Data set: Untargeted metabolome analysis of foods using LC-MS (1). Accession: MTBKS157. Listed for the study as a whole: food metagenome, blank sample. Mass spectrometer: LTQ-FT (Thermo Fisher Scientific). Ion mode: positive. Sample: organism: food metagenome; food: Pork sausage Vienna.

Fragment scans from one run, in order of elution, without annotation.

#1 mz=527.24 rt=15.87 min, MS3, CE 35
ions:
  - {mz: 185.258, abundance: 6}
  - {mz: 203.013, abundance: 9}
  - {mz: 261.779, abundance: 3}
  - {mz: 347.028, abundance: 84}
  - {mz: 365.171, abundance: 100}
  - {mz: 407.507, abundance: 5}
  - {mz: 467.244, abundance: 47}
  - {mz: 509.066, abundance: 10}

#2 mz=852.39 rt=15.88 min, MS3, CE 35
ions:
  - {mz: 304.866, abundance: 11}
  - {mz: 306.161, abundance: 3}
  - {mz: 672.305, abundance: 22}
  - {mz: 690.479, abundance: 100}
  - {mz: 691.563, abundance: 30}
  - {mz: 791.268, abundance: 19}
  - {mz: 792.175, abundance: 67}
  - {mz: 792.786, abundance: 7}

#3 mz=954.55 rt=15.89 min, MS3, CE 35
ions:
  - {mz: 489.610, abundance: 8}
  - {mz: 510.365, abundance: 4}
  - {mz: 629.411, abundance: 13}
  - {mz: 630.153, abundance: 2}
  - {mz: 671.541, abundance: 4}
  - {mz: 791.458, abundance: 17}
  - {mz: 792.363, abundance: 70}
  - {mz: 833.010, abundance: 9}
  - {mz: 834.310, abundance: 8}
  - {mz: 894.419, abundance: 100}
  - {mz: 895.242, abundance: 6}

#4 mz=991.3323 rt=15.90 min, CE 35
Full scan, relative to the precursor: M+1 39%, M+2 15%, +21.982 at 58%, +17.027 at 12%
ions:
  - {mz: 532.626, abundance: 40}
  - {mz: 697.168, abundance: 67}
  - {mz: 753.483, abundance: 52}
  - {mz: 778.328, abundance: 19}
  - {mz: 932.971, abundance: 100}
  - {mz: 972.447, abundance: 90}

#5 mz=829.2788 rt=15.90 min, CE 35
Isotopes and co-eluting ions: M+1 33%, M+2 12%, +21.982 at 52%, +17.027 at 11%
ions:
  - {mz: 689.365, abundance: 100}

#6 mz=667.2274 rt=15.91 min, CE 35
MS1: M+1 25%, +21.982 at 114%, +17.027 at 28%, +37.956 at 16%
ions:
  - {mz: 324.280, abundance: 57}
  - {mz: 485.716, abundance: 55}
  - {mz: 486.529, abundance: 26}
  - {mz: 527.573, abundance: 77}
  - {mz: 536.767, abundance: 17}
  - {mz: 650.125, abundance: 100}

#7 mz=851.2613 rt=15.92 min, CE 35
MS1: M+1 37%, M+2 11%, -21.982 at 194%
ions:
  - {mz: 347.206, abundance: 5}
  - {mz: 365.233, abundance: 3}
  - {mz: 509.290, abundance: 36}
  - {mz: 527.199, abundance: 40}
  - {mz: 528.319, abundance: 7}
  - {mz: 629.314, abundance: 5}
  - {mz: 671.339, abundance: 28}
  - {mz: 689.329, abundance: 100}
  - {mz: 690.386, abundance: 11}
  - {mz: 731.315, abundance: 3}
  - {mz: 791.416, abundance: 35}
  - {mz: 792.478, abundance: 3}
  - {mz: 833.311, abundance: 9}

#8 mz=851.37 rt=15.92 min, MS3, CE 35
ions:
  - {mz: 347.356, abundance: 4}
  - {mz: 365.008, abundance: 5}
  - {mz: 467.426, abundance: 3}
  - {mz: 509.167, abundance: 18}
  - {mz: 527.376, abundance: 21}
  - {mz: 629.291, abundance: 4}
  - {mz: 671.300, abundance: 37}
  - {mz: 689.314, abundance: 100}
  - {mz: 690.143, abundance: 3}
  - {mz: 731.334, abundance: 3}
  - {mz: 761.492, abundance: 3}
  - {mz: 791.259, abundance: 44}
  - {mz: 833.345, abundance: 5}

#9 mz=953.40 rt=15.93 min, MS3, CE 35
ions:
  - {mz: 467.380, abundance: 4}
  - {mz: 509.295, abundance: 5}
  - {mz: 629.332, abundance: 13}
  - {mz: 671.190, abundance: 12}
  - {mz: 731.306, abundance: 12}
  - {mz: 791.384, abundance: 43}
  - {mz: 833.317, abundance: 31}
  - {mz: 834.286, abundance: 2}
  - {mz: 893.400, abundance: 100}

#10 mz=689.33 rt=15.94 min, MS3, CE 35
ions:
  - {mz: 305.243, abundance: 2}
  - {mz: 347.026, abundance: 8}
  - {mz: 365.250, abundance: 29}
  - {mz: 467.114, abundance: 2}
  - {mz: 509.247, abundance: 71}
  - {mz: 510.376, abundance: 6}
  - {mz: 527.302, abundance: 100}
  - {mz: 528.258, abundance: 11}
  - {mz: 569.312, abundance: 4}
  - {mz: 629.312, abundance: 89}
  - {mz: 630.356, abundance: 7}
  - {mz: 671.147, abundance: 9}

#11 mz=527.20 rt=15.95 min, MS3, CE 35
ions:
  - {mz: 265.521, abundance: 11}
  - {mz: 347.203, abundance: 84}
  - {mz: 365.687, abundance: 100}
  - {mz: 407.295, abundance: 36}
  - {mz: 467.399, abundance: 76}
  - {mz: 497.467, abundance: 14}
  - {mz: 509.534, abundance: 15}

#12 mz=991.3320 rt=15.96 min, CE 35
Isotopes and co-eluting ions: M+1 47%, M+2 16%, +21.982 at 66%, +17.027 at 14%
ions:
  - {mz: 643.336, abundance: 49}
  - {mz: 826.660, abundance: 93}
  - {mz: 857.812, abundance: 39}
  - {mz: 873.632, abundance: 18}
  - {mz: 896.896, abundance: 24}
  - {mz: 917.635, abundance: 100}
